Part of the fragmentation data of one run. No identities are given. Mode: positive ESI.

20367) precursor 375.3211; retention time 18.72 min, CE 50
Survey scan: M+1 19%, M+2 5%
56.2061:999 78.6137:855 79.3227:979 109.7842:952 160.7998:895 188.1888:865

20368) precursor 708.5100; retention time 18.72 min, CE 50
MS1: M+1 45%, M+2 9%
89.0536:107 123.0358:105 204.1081:111 251.0484:139 327.0787:839 383.1406:609 439.2016:536 495.2664:999 551.3261:996 607.3907:535

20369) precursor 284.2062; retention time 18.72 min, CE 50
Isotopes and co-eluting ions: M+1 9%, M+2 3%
69.8612:864 77.7208:999 173.0216:893 261.3411:967

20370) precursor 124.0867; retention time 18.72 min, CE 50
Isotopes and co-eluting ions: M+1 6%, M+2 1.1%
124.0396:999 124.0590:585 124.0761:302 124.0867:309

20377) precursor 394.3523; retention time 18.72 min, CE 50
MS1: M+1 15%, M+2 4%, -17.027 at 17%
71.8276:992 124.5272:999 238.6063:931

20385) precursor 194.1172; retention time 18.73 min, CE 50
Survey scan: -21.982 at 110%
58.0651:398 67.5123:244 73.3561:203 105.2207:231 113.5288:251 135.0443:999 194.1170:654

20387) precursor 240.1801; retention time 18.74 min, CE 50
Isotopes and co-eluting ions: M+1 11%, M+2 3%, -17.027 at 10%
132.8946:999 169.1351:929

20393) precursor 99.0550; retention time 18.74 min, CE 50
50.8263:623 68.2983:718 99.0558:999

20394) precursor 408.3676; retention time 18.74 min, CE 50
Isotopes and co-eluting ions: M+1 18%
55.6240:828 58.7082:988 59.4965:995 87.1940:832 147.4205:865 150.2767:999 203.0555:813 227.6022:829 375.4711:795 383.5669:808

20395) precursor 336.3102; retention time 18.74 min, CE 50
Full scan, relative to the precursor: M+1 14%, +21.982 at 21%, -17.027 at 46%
67.1873:859 94.5774:918 95.9776:879 102.0789:999 103.4764:947 135.2300:871 164.4588:845 189.4596:855 234.0142:985

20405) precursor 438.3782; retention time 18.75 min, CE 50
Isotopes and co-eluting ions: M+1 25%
57.0527:610 63.0189:500 89.0602:999 212.8008:592 333.1677:689

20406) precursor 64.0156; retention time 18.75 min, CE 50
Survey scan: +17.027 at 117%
42.5871:983 53.3988:858 55.8568:999

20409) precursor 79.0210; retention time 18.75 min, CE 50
40.8766:289 44.2252:245 56.5682:237 62.1902:254 64.2647:270 79.0213:999

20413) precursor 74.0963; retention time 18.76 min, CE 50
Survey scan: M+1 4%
46.0651:106 74.0964:999

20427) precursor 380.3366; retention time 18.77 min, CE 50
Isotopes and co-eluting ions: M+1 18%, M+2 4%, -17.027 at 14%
65.9103:778 73.9970:808 77.9373:999 106.9118:793 191.9205:792 199.7709:900 204.0070:771 275.0082:853 284.8688:899 350.2644:768

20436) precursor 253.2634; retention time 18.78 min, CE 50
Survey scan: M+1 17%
56.8496:201 58.1740:199 147.7193:265 158.7295:210 177.5054:195 253.2635:999

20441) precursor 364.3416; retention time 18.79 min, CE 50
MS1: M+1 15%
53.5970:999 127.6230:919 356.5435:862

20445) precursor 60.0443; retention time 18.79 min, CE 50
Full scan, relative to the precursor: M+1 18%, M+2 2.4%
42.0337:9 43.0178:297 60.0443:999

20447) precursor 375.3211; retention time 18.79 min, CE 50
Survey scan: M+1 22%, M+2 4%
74.6262:844 166.1663:724 296.4040:869 296.4509:999

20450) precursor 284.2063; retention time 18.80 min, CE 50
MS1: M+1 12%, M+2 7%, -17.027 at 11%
51.6744:926 65.3866:999 74.0136:918

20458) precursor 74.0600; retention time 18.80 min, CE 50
46.0651:999 74.0600:76

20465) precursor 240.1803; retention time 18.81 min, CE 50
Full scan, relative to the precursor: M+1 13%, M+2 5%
85.6030:893 127.0892:936 146.3119:999 173.5147:870

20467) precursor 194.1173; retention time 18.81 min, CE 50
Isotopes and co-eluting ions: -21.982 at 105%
63.0619:262 107.0490:302 135.0442:858 194.1178:999

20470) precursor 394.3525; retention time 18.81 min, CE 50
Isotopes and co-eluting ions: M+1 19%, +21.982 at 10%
52.4150:906 58.2138:820 75.6025:965 112.0970:802 219.6214:999 241.6976:783

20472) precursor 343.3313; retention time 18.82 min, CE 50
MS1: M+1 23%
61.4546:747 104.6373:779 115.4643:999 125.5356:864 134.3461:865 265.2862:778 306.3458:828

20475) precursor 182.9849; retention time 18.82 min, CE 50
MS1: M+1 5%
54.6304:810 59.4344:815 61.3603:899 79.3617:999 141.3114:888 175.3092:849

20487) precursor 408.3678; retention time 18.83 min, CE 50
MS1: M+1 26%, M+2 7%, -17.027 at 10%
62.4538:830 265.7786:999 389.2650:998

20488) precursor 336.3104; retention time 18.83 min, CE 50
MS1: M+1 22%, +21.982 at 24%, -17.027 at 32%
57.7287:820 61.3570:805 64.4654:860 69.4222:885 84.4712:880 94.6087:910 103.3226:867 125.1146:878 190.0487:904 217.5666:999

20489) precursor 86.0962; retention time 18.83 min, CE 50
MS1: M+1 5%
86.0600:611 86.0965:999

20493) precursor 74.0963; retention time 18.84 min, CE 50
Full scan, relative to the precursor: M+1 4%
46.0651:105 74.0964:999

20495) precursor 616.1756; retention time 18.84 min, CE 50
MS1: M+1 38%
279.2628:36 482.1152:70 483.1273:78 497.1425:244 498.1504:430 557.1627:515 616.1766:999

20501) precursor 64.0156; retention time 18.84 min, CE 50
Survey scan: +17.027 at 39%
43.2875:937 43.4807:851 45.3319:999 47.9954:880

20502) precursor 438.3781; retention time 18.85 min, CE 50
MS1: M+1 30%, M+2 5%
52.9926:718 62.2735:782 89.0597:999 94.3412:828 94.7974:873 96.6214:795 115.8669:810

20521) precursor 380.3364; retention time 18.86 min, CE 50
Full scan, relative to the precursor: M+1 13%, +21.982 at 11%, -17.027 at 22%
65.9868:722 121.6917:999

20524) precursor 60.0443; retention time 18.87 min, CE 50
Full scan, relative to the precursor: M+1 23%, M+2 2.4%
42.0338:14 43.0178:307 60.0443:999

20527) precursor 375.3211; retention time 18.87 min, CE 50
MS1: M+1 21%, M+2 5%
93.4454:963 237.9804:999 282.0923:955

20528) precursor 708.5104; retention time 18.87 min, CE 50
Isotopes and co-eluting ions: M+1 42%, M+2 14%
223.1471:113 251.0467:207 327.0772:919 343.6516:116 383.1392:673 439.2047:631 495.2671:999 551.3258:948 607.3915:428

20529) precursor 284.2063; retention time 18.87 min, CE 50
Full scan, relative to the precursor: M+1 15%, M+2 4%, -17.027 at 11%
68.0583:884 85.9713:999 194.0690:804 281.0871:869

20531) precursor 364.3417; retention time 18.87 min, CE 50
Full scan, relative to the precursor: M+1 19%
53.8239:819 54.8721:877 61.6959:733 88.5356:999 114.5686:770 240.3926:894 260.6169:893

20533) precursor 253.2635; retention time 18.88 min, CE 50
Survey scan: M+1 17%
60.0371:258 82.9718:226 192.8764:225 253.2647:999

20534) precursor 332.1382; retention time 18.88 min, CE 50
58.0650:383 91.0541:999 97.0340:12 240.2684:203

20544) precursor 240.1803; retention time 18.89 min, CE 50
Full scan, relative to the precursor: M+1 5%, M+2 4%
56.3059:999 69.0688:803 71.6323:941 124.6918:901 138.7758:953 140.6247:928 182.6538:973

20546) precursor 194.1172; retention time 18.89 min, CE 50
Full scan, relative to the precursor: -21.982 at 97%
58.0649:361 60.9564:335 108.9402:292 135.0445:999 194.1185:669

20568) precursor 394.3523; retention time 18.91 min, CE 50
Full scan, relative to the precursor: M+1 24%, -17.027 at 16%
130.0873:870 177.0364:947 371.9956:999

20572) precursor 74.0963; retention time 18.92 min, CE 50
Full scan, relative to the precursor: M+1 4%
46.0651:101 74.0964:999

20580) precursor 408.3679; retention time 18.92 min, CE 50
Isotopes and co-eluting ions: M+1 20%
105.2449:959 123.3057:999 124.6926:895 276.3450:976

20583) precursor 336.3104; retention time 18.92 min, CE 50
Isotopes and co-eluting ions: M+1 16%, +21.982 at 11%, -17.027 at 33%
62.2644:849 71.6881:934 170.3169:999 170.4401:944 266.2077:877

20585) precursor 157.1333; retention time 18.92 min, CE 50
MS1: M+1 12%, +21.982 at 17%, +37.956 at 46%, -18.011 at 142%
113.1079:999

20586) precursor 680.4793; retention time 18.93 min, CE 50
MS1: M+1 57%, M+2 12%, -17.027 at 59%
87.5353:953 123.2031:980 184.1405:990 511.9049:999

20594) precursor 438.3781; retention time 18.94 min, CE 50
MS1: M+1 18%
64.8193:897 84.1747:999 343.7200:901 433.1115:896

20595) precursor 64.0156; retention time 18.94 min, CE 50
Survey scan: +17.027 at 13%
41.4912:977 43.2369:999 43.5091:958 44.5693:985 44.9833:994 46.5581:966 50.0524:962 50.4600:953 50.5960:967 53.0518:959

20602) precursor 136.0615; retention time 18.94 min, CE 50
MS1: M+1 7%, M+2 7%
51.9088:119 136.0617:999

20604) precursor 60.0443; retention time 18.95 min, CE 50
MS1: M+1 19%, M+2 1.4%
42.0338:11 43.0178:322 60.0443:999

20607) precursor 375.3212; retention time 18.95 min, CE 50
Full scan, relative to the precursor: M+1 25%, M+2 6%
51.0010:802 58.9551:806 94.0115:974 175.0110:999 188.8914:818

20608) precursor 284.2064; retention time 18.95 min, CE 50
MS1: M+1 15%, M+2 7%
95.5994:838 107.2394:999 153.6928:878

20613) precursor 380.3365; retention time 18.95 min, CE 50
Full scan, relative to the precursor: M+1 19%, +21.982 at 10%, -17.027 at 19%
78.4666:842 88.3171:771 89.0599:817 126.3337:999 298.5291:793

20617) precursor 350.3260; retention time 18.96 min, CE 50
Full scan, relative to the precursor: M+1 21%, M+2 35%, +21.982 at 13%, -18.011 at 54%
63.9356:778 77.5909:951 98.9711:841 136.0979:867 143.2887:893 161.7180:908 267.5476:879 280.5832:999

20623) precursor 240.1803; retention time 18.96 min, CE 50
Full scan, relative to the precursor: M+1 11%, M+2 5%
52.6155:962 89.0597:999 103.6276:863 199.7013:884 219.4380:937 231.8928:923

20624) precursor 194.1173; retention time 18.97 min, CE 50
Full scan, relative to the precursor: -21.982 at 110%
49.7835:213 89.5685:240 91.1841:199 96.1617:214 135.0434:999 143.4632:183 194.1170:470

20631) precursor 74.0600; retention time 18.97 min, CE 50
46.0651:999 74.0601:64

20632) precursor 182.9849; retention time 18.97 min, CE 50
42.5338:919 61.4367:851 92.3755:999 101.6835:895 142.8484:836 147.9643:995

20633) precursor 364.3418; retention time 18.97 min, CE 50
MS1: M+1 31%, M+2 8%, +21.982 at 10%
51.3084:999 52.9716:957 53.4240:839 71.1459:889 121.9680:959 157.2282:835 266.4875:915

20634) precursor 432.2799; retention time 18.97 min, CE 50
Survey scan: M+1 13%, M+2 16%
65.0133:880 138.0798:968 201.1045:951 275.9174:999

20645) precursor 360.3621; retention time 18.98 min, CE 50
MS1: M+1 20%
58.0652:539 91.0544:999 109.1090:358 268.2995:381 360.3658:561

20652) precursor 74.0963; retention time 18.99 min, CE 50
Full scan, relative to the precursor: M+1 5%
46.0651:101 74.0964:999

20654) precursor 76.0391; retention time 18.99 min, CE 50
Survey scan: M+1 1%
56.3366:277 76.0394:999

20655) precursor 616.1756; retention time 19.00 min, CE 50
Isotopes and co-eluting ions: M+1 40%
262.9730:44 313.7284:49 482.1211:106 483.1248:225 497.1427:729 498.1506:811 511.9977:54 557.1639:696 564.0575:53 616.1754:999

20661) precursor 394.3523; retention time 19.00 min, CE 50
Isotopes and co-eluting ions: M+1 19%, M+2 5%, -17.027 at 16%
83.9003:909 205.9141:840 233.1699:791 240.2279:841 356.8518:774 394.3495:999

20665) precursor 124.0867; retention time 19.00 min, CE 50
124.0398:999 124.0591:329 124.0760:292 124.0874:290

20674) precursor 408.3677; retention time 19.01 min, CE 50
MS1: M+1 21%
53.1071:683 74.1000:813 81.6268:838 100.4022:847 113.0232:723 125.7517:737 130.5764:759 132.3388:719 161.6815:999 225.8897:865

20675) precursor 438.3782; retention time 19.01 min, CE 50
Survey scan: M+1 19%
61.9363:514 72.8221:442 89.0597:999 93.2850:471 116.5837:520 131.3326:471

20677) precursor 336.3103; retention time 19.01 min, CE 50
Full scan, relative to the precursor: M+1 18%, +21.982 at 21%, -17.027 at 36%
59.5099:868 62.3136:773 68.6703:764 130.0780:923 152.6210:814 193.5183:999

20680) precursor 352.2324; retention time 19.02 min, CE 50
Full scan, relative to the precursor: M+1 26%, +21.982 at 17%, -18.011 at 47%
86.0043:812 86.0440:911 112.9278:907 217.7713:999

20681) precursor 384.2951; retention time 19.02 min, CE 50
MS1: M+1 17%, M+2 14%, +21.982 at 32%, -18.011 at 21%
60.1022:817 75.6071:965 89.2152:854 91.1988:837 95.1442:999 108.0991:882 125.5137:776 193.8459:942 212.7318:812 229.0229:865

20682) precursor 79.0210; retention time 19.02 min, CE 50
49.7874:190 49.9767:178 72.3081:221 79.0212:999

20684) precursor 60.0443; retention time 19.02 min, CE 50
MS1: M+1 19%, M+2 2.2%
42.0338:11 43.0178:310 60.0443:999

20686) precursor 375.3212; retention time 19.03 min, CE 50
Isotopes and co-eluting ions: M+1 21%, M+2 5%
53.3090:998 115.9639:999 161.4355:914 224.2383:976 248.8094:924

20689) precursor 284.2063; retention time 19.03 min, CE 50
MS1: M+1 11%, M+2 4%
123.9354:809 134.9657:999 248.2271:843 275.2376:992

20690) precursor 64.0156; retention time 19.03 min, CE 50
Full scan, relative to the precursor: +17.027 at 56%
58.4621:999

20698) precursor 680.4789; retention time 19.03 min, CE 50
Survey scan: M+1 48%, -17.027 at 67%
103.1865:901 108.2796:862 116.7290:958 540.8410:999

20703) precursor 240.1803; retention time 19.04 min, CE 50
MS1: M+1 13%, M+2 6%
66.0577:858 81.5133:999 95.2059:870 112.3071:901 165.7444:835

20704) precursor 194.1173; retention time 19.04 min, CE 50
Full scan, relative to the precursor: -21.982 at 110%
50.5669:167 69.2793:174 95.1709:172 135.0444:999 177.6104:153 194.1171:464

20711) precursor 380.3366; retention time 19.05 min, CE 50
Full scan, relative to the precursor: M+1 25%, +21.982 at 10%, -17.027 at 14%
53.9049:999 244.8854:926

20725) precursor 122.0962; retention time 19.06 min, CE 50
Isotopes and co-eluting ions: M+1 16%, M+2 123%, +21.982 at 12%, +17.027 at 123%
80.3121:69 122.0965:999

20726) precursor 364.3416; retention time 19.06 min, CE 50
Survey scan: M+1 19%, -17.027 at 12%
87.9266:999 96.0444:961 136.9666:905 287.2442:957

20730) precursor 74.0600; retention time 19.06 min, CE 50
46.0651:999 74.0601:83

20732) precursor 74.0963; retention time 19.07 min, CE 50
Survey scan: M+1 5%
46.0651:112 74.0964:999

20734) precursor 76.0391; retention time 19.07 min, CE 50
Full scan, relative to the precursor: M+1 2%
57.0466:322 76.0394:999

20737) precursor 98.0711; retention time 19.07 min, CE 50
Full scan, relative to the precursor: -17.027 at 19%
98.0592:202 98.0713:999

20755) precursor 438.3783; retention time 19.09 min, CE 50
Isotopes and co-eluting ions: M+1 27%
67.0995:899 89.0597:999 285.9047:769 341.0685:799 346.2663:727

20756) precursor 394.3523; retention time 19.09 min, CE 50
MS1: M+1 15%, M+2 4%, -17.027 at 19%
57.8271:979 74.6867:869 84.1471:858 84.4380:869 124.2454:999 343.3553:863 394.3523:934

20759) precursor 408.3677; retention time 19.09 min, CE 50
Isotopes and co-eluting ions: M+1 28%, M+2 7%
54.0801:947 58.1216:934 79.5158:924 90.9789:896 100.7970:999 101.7836:902

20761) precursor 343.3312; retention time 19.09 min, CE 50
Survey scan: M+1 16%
50.5713:999 50.7659:817 51.6434:966 52.7245:877 58.2412:851 101.3547:918 118.2617:887 126.5257:946 138.1677:943 272.5819:935

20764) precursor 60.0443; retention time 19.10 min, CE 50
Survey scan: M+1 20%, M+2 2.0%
42.0338:10 43.0178:309 60.0443:999

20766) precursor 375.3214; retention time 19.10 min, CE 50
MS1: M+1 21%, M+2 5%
51.4877:793 51.9525:819 75.1655:837 109.8033:999 148.9775:811

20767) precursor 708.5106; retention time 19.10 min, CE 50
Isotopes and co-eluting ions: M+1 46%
289.8038:91 327.0779:999 383.1382:693 428.0084:97 439.2061:703 495.2649:865 551.3266:916 607.3928:379 615.9741:105

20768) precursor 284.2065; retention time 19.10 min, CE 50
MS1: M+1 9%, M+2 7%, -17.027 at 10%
55.0339:891 64.9176:917 69.0499:932 80.0028:908 81.9038:951 95.1230:878 137.8298:945 191.1734:978 217.1786:886 242.0216:999

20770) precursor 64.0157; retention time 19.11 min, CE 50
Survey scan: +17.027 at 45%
52.5207:950 53.2491:999

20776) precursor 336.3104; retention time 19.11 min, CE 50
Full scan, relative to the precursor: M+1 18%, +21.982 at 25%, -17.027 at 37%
124.3568:999 140.3242:934 152.6617:818 152.9084:839

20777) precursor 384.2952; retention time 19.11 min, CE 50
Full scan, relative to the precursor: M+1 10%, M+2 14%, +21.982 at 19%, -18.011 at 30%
51.9421:633 59.0492:999 74.1484:653 202.6848:668 207.7842:691

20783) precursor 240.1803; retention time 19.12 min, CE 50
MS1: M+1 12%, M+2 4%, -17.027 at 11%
56.5364:924 58.4658:861 64.2441:999 64.7558:957 69.1611:943 121.6891:979 155.8717:917 156.5292:921

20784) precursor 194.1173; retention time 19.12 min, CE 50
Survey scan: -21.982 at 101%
66.3413:212 75.3400:228 94.2386:212 135.0440:999 146.7506:227 160.5155:209 194.1166:444

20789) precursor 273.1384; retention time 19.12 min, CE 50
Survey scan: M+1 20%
69.9552:442 167.0740:825 180.0808:999 273.1356:538

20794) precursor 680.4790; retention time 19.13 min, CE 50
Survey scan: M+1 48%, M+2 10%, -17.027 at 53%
113.4584:859 270.4474:999

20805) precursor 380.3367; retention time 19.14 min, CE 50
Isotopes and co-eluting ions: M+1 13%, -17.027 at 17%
80.9842:871 119.9124:931 125.0278:999 169.8141:956

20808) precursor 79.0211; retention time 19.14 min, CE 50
42.1430:191 79.0211:999

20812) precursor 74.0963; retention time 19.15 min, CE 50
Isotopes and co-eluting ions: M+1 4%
46.0651:106 74.0964:999

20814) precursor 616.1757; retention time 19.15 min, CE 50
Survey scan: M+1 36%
144.9683:52 336.2358:54 468.1093:66 482.1234:92 483.1317:157 497.1414:580 498.1490:705 557.1624:781 616.1767:999

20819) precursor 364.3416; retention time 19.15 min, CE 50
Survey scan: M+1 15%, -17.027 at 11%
52.8764:999 79.0927:959 95.4852:980

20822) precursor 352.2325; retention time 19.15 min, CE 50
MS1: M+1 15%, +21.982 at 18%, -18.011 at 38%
67.0270:836 74.9424:841 94.9637:877 96.8716:966 107.1429:859 171.1191:999 204.0819:840 212.2262:839 238.2386:970 257.0785:834

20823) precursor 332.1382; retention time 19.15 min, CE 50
58.0651:423 91.0541:999 240.2684:228

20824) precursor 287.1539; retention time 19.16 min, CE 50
81.0702:400 86.1013:267 97.0051:361 130.8403:225 177.0675:999 180.0812:480

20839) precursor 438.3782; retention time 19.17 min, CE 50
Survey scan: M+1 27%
56.0290:461 57.8657:504 61.8177:449 89.0596:999 165.7344:426 193.7673:451

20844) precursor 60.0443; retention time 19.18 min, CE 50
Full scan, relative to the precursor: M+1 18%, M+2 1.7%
42.0338:11 43.0178:317 60.0443:999

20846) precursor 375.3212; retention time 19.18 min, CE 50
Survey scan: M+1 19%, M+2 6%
94.4998:999 97.5195:557 127.3306:625 219.3349:634 329.2997:609 337.6160:563

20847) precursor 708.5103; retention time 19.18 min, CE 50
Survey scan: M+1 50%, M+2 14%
194.1693:91 243.3024:99 251.0467:157 327.0773:766 383.1408:753 439.2029:567 495.2667:961 551.3264:999 607.3889:397

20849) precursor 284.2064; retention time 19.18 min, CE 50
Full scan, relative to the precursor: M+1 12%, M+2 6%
69.6233:999 87.7076:732 95.5389:777 138.6799:722 265.7480:813

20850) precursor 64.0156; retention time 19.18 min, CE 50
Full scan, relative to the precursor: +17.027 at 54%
42.6233:999 45.0438:866 60.2687:885

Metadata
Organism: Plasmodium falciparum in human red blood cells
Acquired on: Thermo Orbitrap Exploris 240
Dose: 41 µM
Health: infected
Strain: PfD7-GFP
Material: red blood cells
Time: 12 h
Sample: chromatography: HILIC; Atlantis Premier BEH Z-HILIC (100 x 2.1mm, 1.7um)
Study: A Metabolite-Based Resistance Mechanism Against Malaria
